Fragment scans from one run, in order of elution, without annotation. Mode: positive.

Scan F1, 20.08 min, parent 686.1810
(73.046,35%)
(207.033,36%)
(223.064,100%)
(224.064,20%)
(225.043,40%)
(266.999,27%)
(281.052,76%)
(282.052,19%)
(285.010,20%)
(297.083,17%)
(299.062,56%)
(300.062,11%)
(341.018,15%)
(355.070,67%)
(356.072,21%)
(357.069,8%)
(359.031,12%)
(371.102,48%)
(372.101,17%)
(373.095,9%)
(429.092,10%)
(686.184,25%)

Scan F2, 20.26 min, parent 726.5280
(91.054,5%)
(119.085,100%)
(120.089,9%)
(681.471,10%)
(726.529,25%)

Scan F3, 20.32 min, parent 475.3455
(136.953,20%)
(150.969,26%)
(152.949,14%)
(166.964,12%)
(168.944,5%)
(182.961,6%)
(191.000,5%)
(193.017,100%)
(194.017,19%)
(195.015,7%)
(207.032,9%)
(209.011,16%)
(211.027,13%)
(227.021,7%)
(249.079,42%)
(250.081,8%)
(265.073,10%)
(267.090,20%)
(283.085,10%)
(305.141,10%)
(341.305,9%)
(475.344,76%)

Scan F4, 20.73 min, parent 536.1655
(73.047,29%)
(147.066,50%)
(148.066,6%)
(149.045,32%)
(207.033,8%)
(221.085,13%)
(223.064,7%)
(225.044,7%)
(281.052,100%)
(282.053,22%)
(283.049,11%)
(299.063,56%)
(300.064,13%)
(326.967,16%)
(341.019,7%)
(344.978,10%)
(415.038,8%)
(503.109,22%)
(504.110,10%)
(519.141,12%)
(520.141,7%)
(536.166,14%)

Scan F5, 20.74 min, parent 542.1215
(73.046,12%)
(283.049,21%)
(302.059,11%)
(542.122,100%)

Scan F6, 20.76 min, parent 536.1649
(73.047,29%)
(147.066,51%)
(148.067,6%)
(149.045,34%)
(207.032,9%)
(221.085,13%)
(225.044,6%)
(281.052,100%)
(282.052,25%)
(283.049,10%)
(299.062,52%)
(300.063,12%)
(326.966,16%)
(341.019,7%)
(344.978,9%)
(415.038,8%)
(503.108,23%)
(504.109,10%)
(505.106,5%)
(519.140,14%)
(520.141,6%)
(536.166,12%)

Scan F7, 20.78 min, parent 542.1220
(149.045,10%)
(283.053,17%)
(284.049,10%)
(301.061,14%)
(542.123,100%)

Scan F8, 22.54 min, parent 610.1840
(73.046,90%)
(147.065,45%)
(148.067,8%)
(149.045,36%)
(207.031,9%)
(221.084,67%)
(222.086,13%)
(239.094,29%)
(266.999,62%)
(268.000,10%)
(281.052,56%)
(282.051,11%)
(283.049,7%)
(285.010,40%)
(286.010,10%)
(299.061,30%)
(300.062,8%)
(355.070,100%)
(356.070,35%)
(357.069,16%)
(400.986,15%)
(610.184,82%)

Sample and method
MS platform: impact
Sample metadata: run type: medium control; time: 24 h; extract: solid-phase extraction; medium: LB
Study: Burkholderia trimethoprim LB
